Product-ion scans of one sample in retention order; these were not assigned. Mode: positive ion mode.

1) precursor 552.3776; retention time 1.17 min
(552.3737, 136)
(494.3235, 999)
(476.3147, 51)
(274.2728, 64)
(184.0713, 138)
(104.1051, 24)

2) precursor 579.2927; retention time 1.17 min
(521.3428, 999)
(520.3383, 124)
(503.3313, 49)
(301.1406, 252)
(185.0743, 35)
(184.0719, 175)

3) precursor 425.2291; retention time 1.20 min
(425.2242, 520)
(408.3380, 52)
(408.1627, 70)
(407.3282, 52)
(365.1991, 49)
(337.1755, 47)
(291.1560, 718)
(249.1252, 68)
(249.1051, 27)
(244.9180, 81)
(240.1607, 107)
(239.1546, 160)
(233.1103, 105)
(173.1308, 34)
(159.1225, 33)
(144.0953, 93)
(141.0903, 101)
(135.0813, 110)
(134.0926, 50)
(133.0647, 999)
(97.0981, 25)
(85.0337, 36)
(85.0288, 36)
(83.0503, 24)

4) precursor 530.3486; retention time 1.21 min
(516.3012, 688)
(507.2407, 227)
(494.3361, 224)
(494.3188, 449)
(479.1893, 221)
(476.3072, 551)
(471.2826, 219)
(471.2697, 73)
(471.2473, 146)
(457.2283, 144)
(415.2197, 411)
(389.2738, 512)
(361.2655, 575)
(325.2681, 182)
(184.0726, 593)
(170.0602, 526)
(132.1418, 77)
(104.1115, 51)
(104.1017, 103)
(88.1128, 999)
(88.0822, 63)
(86.0980, 125)
(72.0833, 86)

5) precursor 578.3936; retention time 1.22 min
(578.3920, 143)
(520.3394, 999)
(502.3289, 63)
(184.0728, 153)

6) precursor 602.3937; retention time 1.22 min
(602.3909, 155)
(544.3400, 999)
(526.3295, 46)
(184.0730, 122)
(104.1071, 23)

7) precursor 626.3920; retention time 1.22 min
(626.3947, 113)
(568.3400, 999)
(550.3312, 60)
(184.0724, 99)
(104.1065, 25)

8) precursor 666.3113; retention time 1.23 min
(666.3054, 999)
(606.2856, 266)
(584.2965, 19)
(568.3431, 22)
(563.2006, 6)
(562.2864, 7)
(550.2562, 96)
(547.2175, 30)
(543.3145, 5)
(521.3279, 12)
(520.3515, 13)
(520.3344, 16)
(503.1892, 44)
(501.1487, 7)
(487.2024, 9)
(423.2274, 10)
(367.1945, 112)
(296.0542, 13)
(282.0431, 7)
(184.0742, 37)
(162.9447, 6)
(104.1067, 33)

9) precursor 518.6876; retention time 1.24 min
(516.3035, 77)
(500.3058, 151)
(483.2511, 296)
(459.2478, 939)
(184.0749, 999)
(125.0026, 38)
(119.0833, 74)
(104.1078, 241)

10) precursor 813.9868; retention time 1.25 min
(813.9844, 399)
(582.3032, 27)
(566.3215, 547)
(544.3309, 29)
(542.3220, 999)
(526.3622, 30)
(520.3319, 39)
(507.2475, 123)
(483.2470, 190)
(104.1079, 46)

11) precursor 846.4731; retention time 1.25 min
(846.4707, 999)
(829.9612, 163)
(786.2830, 80)
(742.2850, 77)
(704.2933, 113)
(683.1985, 148)
(607.2800, 105)
(606.2847, 332)
(590.3101, 172)
(583.3369, 34)
(583.3021, 308)
(582.3147, 103)
(582.2897, 359)
(568.3533, 101)
(567.3359, 68)
(566.3177, 304)
(558.3058, 261)
(558.2823, 151)
(544.3327, 99)
(543.3412, 99)
(543.3157, 198)
(542.3323, 99)
(542.3145, 330)
(520.3404, 291)
(507.2801, 96)
(507.2594, 64)
(484.2514, 94)
(483.2470, 47)
(104.1084, 149)

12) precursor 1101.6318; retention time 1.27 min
(1101.6287, 999)
(582.2971, 116)
(558.2941, 104)
(523.2211, 17)
(499.2190, 13)

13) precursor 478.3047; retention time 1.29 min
(478.3014, 999)
(460.2825, 100)
(434.2576, 13)
(425.3420, 12)
(337.2739, 421)
(306.2799, 22)
(263.2353, 12)

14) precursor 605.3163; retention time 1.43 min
(605.3225, 416)
(547.3586, 999)
(546.3562, 123)
(545.3864, 36)
(529.3454, 57)
(317.1792, 85)
(185.0770, 29)
(184.0726, 121)
(59.0615, 22)

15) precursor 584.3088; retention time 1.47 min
(584.3126, 999)
(525.2397, 165)
(524.3325, 10)
(497.3444, 290)
(496.3408, 77)
(479.3348, 18)
(421.2328, 18)
(185.0772, 13)
(184.0730, 48)
(104.1073, 31)

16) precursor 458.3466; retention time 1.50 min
(458.3514, 999)
(441.3624, 41)
(441.3224, 735)
(423.3308, 88)
(399.1740, 20)
(361.3274, 159)
(329.2995, 84)
(315.1785, 328)
(291.2337, 61)
(277.2095, 22)
(247.2000, 26)
(227.1722, 15)
(227.1214, 35)
(209.1201, 43)
(177.1081, 42)
(165.0868, 21)
(147.0807, 40)
(133.0841, 45)
(121.0646, 69)
(119.0821, 27)
(89.0602, 33)
(88.1124, 18)
(85.1007, 15)
(57.0718, 22)

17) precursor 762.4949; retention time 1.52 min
(762.4946, 999)
(745.4490, 11)
(726.4387, 48)
(702.2849, 26)
(665.4520, 10)
(615.1798, 30)
(597.2227, 19)
(568.3412, 19)
(534.2934, 9)
(519.3413, 9)
(519.3215, 65)
(518.3257, 207)
(515.3033, 18)
(508.3341, 9)
(496.3334, 19)
(478.3432, 17)
(478.2737, 13)
(459.2571, 13)
(459.2447, 46)
(431.1883, 25)
(184.0722, 39)
(104.1077, 30)

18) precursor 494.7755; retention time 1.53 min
(478.3272, 796)
(477.2397, 398)
(477.2289, 663)
(464.2663, 523)
(435.1698, 190)
(184.0741, 999)
(104.1150, 62)
(104.1089, 186)
(88.1183, 228)

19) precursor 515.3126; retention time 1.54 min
(515.3156, 999)
(513.6681, 6)
(485.7759, 54)
(478.3298, 110)
(478.2557, 22)
(476.7736, 14)
(475.2172, 9)
(431.1898, 34)
(419.2508, 7)
(419.1873, 18)
(330.2047, 10)
(329.2055, 7)
(316.9575, 11)
(313.2722, 29)
(295.1922, 8)
(240.1017, 11)
(236.9803, 5)
(192.9595, 5)
(184.0726, 8)
(162.9481, 19)
(136.9329, 5)
(104.1079, 67)
(86.0990, 9)

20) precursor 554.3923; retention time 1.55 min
(554.3955, 129)
(496.3406, 999)
(478.3294, 76)
(184.0729, 140)
(104.1069, 29)

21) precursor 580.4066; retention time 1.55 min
(580.4052, 147)
(563.3344, 31)
(522.3542, 999)
(504.3455, 39)
(497.3460, 25)
(184.0735, 332)

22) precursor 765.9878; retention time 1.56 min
(765.9848, 255)
(534.2957, 27)
(518.3202, 999)
(459.2482, 257)
(104.1069, 23)

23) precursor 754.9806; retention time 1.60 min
(754.9916, 500)
(518.3209, 999)
(496.3398, 803)
(478.3271, 66)
(459.2481, 176)
(184.0724, 74)
(104.1076, 49)

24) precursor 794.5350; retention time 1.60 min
(794.5290, 999)
(762.9761, 66)
(540.3016, 51)
(518.3201, 628)
(496.3422, 33)
(459.2494, 133)
(437.2043, 160)
(104.1067, 16)

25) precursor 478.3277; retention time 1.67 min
(478.3281, 999)
(461.1848, 301)
(460.2745, 13)
(443.3519, 27)
(436.1713, 227)
(435.2392, 13)
(435.1696, 23)
(433.1519, 66)
(425.3446, 56)
(419.2583, 49)
(418.1562, 8)
(407.3294, 19)
(405.1252, 45)
(380.1098, 36)
(379.0909, 9)
(377.0920, 30)
(349.0627, 7)
(337.2736, 14)
(335.1678, 10)
(321.0283, 18)
(279.1133, 10)
(271.2079, 17)
(245.0006, 8)
(230.0030, 34)
(229.0012, 104)
(223.0536, 23)
(184.0469, 9)
(183.0413, 58)
(166.0591, 8)
(165.0303, 24)
(163.0145, 20)
(147.0184, 11)
(125.0008, 15)
(117.0098, 14)
(88.1123, 34)
(86.0981, 13)

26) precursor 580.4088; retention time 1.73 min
(580.4117, 130)
(522.3571, 999)
(504.3463, 72)
(184.0733, 117)
(104.1074, 22)

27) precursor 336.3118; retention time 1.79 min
(319.2877, 685)
(301.2896, 59)
(169.1566, 24)
(151.0963, 999)
(133.0857, 100)
(89.0601, 249)
(57.0726, 20)

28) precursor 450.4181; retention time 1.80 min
(450.4160, 999)
(433.2196, 44)
(433.1552, 200)
(415.2314, 26)
(397.3108, 35)
(377.0912, 15)
(355.0576, 25)
(349.1463, 15)
(330.2280, 34)
(147.0798, 15)
(88.1128, 706)
(59.0627, 23)

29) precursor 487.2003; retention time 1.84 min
(487.2019, 999)
(470.2706, 13)
(470.2514, 7)
(426.2632, 7)
(353.1272, 64)
(219.0538, 102)

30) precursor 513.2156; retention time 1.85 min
(513.2165, 443)
(457.1531, 999)
(250.9853, 27)
(184.0735, 32)

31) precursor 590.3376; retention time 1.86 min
(590.3295, 999)
(532.3406, 175)
(531.2512, 44)
(491.2357, 146)
(473.2664, 86)
(435.1709, 692)
(379.1049, 40)
(229.0018, 144)
(183.0407, 60)
(165.0329, 31)
(100.1124, 27)

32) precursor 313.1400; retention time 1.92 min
(313.1430, 384)
(235.1497, 99)
(220.1265, 192)
(219.1169, 53)
(205.0885, 256)
(195.1094, 25)
(166.0639, 23)
(149.0237, 999)
(123.1151, 26)
(91.0548, 700)
(65.0401, 29)

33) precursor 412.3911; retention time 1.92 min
(412.3898, 999)
(395.3689, 10)
(395.2659, 68)
(394.3026, 20)
(353.3141, 19)
(313.1466, 18)
(292.2220, 23)
(121.0985, 15)
(102.1257, 24)
(100.1127, 282)
(88.1129, 22)
(83.0844, 33)
(59.0631, 462)
(55.0556, 10)

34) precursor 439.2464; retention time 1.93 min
(439.2516, 348)
(422.3590, 125)
(379.2449, 55)
(379.2155, 123)
(319.1938, 999)
(267.2902, 30)
(263.1276, 35)
(240.1550, 121)
(239.1498, 126)
(207.0998, 25)
(135.0804, 40)
(133.0832, 29)
(119.0841, 21)
(88.1147, 64)

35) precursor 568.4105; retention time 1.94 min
(568.4094, 168)
(510.3562, 999)
(492.3459, 70)
(184.0733, 135)
(104.1075, 23)

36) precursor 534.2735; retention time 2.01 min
(534.2733, 249)
(489.2166, 55)
(478.2100, 34)
(475.2712, 344)
(474.2699, 83)
(433.1553, 999)
(377.0916, 167)
(335.1805, 22)
(329.2962, 22)
(321.0301, 60)
(244.9956, 36)
(104.1070, 31)

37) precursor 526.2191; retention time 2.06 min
(526.2158, 107)
(509.4062, 271)
(509.1852, 515)
(453.1247, 146)
(397.0595, 35)
(327.2024, 999)
(283.1761, 40)
(239.1487, 29)
(223.0518, 57)
(221.1372, 32)
(186.0780, 26)
(185.0760, 47)
(184.0728, 105)
(177.1117, 116)
(133.0854, 239)
(89.0604, 123)

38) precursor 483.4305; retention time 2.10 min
(481.8690, 28)
(466.3816, 711)
(284.1791, 879)
(283.1753, 999)
(240.1490, 22)
(239.1486, 38)
(221.1341, 21)
(195.1242, 31)
(178.1162, 72)
(177.1125, 144)
(134.0904, 84)
(133.0855, 243)
(90.0648, 47)
(89.0607, 208)

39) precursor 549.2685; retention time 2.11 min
(532.2779, 999)
(531.2747, 34)
(489.2177, 82)
(433.1531, 40)
(412.1846, 77)
(411.1805, 30)
(398.2056, 125)
(397.2016, 48)
(377.0912, 80)
(321.0285, 25)
(308.1224, 32)
(307.1182, 36)
(264.1312, 79)
(263.1278, 98)
(134.0676, 37)
(133.0644, 88)
(120.0887, 150)
(119.0855, 387)

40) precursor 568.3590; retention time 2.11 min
(568.3564, 999)
(550.3493, 14)
(546.3637, 13)
(510.3565, 161)
(509.2642, 17)
(508.2260, 14)
(492.3403, 14)
(465.2326, 34)
(375.3248, 16)
(184.0731, 360)
(124.9965, 16)
(104.1072, 16)
(59.0622, 14)

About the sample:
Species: Rattus norvegicus
Treatment: 8 weeks exercise training
Material: plasma
Method: RP LC-QTOF
Time: 106 week of age
Strain: low responder to training (LRT)
Sex: Female
Project: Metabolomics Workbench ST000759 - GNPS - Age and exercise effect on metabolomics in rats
